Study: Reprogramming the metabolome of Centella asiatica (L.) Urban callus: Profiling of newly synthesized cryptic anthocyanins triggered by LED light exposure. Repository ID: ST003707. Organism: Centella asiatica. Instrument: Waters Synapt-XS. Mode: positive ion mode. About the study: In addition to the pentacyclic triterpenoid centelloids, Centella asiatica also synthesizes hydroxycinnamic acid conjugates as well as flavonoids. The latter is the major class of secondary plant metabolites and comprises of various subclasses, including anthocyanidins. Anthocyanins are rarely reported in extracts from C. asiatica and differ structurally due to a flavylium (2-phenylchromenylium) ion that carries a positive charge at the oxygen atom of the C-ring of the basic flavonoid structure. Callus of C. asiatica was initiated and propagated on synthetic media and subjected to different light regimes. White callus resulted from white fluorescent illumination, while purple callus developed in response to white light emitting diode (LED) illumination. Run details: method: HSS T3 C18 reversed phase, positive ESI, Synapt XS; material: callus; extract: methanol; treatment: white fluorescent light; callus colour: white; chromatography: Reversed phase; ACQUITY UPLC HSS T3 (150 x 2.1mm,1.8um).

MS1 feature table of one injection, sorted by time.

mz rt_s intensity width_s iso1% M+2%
401.274 241 3.9e2 3 - -
158.017 242 4.2e2 20 - -
260.185 242 4.1e2 4 - -
342.177 242 2.5e2 3 - -
187.143 242 2.0e2 6 - -
183.000 242 2.0e2 2 - -
374.143 242 2.7e2 4 - -
183.004 243 2.1e2 5 - -
280.122 243 3.1e2 19 - -
347.136 243 3.1e2 2 - -
281.177 243 2.3e2 2 - -
187.143 244 2.2e2 15 - -
224.151 244 3.0e2 6 - -
328.168 244 2.2e2 6 - -
347.141 244 2.9e2 5 - -
194.136 244 2.2e2 7 - -
313.116 245 2.9e2 2 - -
313.118 246 3.8e2 4 - -
224.147 246 2.4e2 1 - -
171.165 246 3.4e2 12 - -
380.185 247 3.4e2 5 - -
224.152 247 3.1e2 1 - -
191.009 248 2.3e2 1 - -
354.317 249 2.1e2 5 - -
224.149 249 3.2e2 12 - -
347.136 250 2.6e2 5 - -
249.082 251 2.6e2 2 - -
391.125 252 5.2e2 3 - -
231.075 252 3.6e2 2 - -
280.124 252 2.8e2 3 - -
183.003 252 2.1e2 3 - -
203.158 253 2.2e2 3 - -
413.105 253 2.7e2 3 - -
356.192 253 2.3e2 3 - -
280.122 254 3.1e2 3 - -
613.233 254 2.0e2 3 - -
245.115 254 2.0e2 2 - -
304.179 255 2.2e2 4 - -
171.167 255 2.0e2 1 - -
414.170 255 2.0e2 5 - -
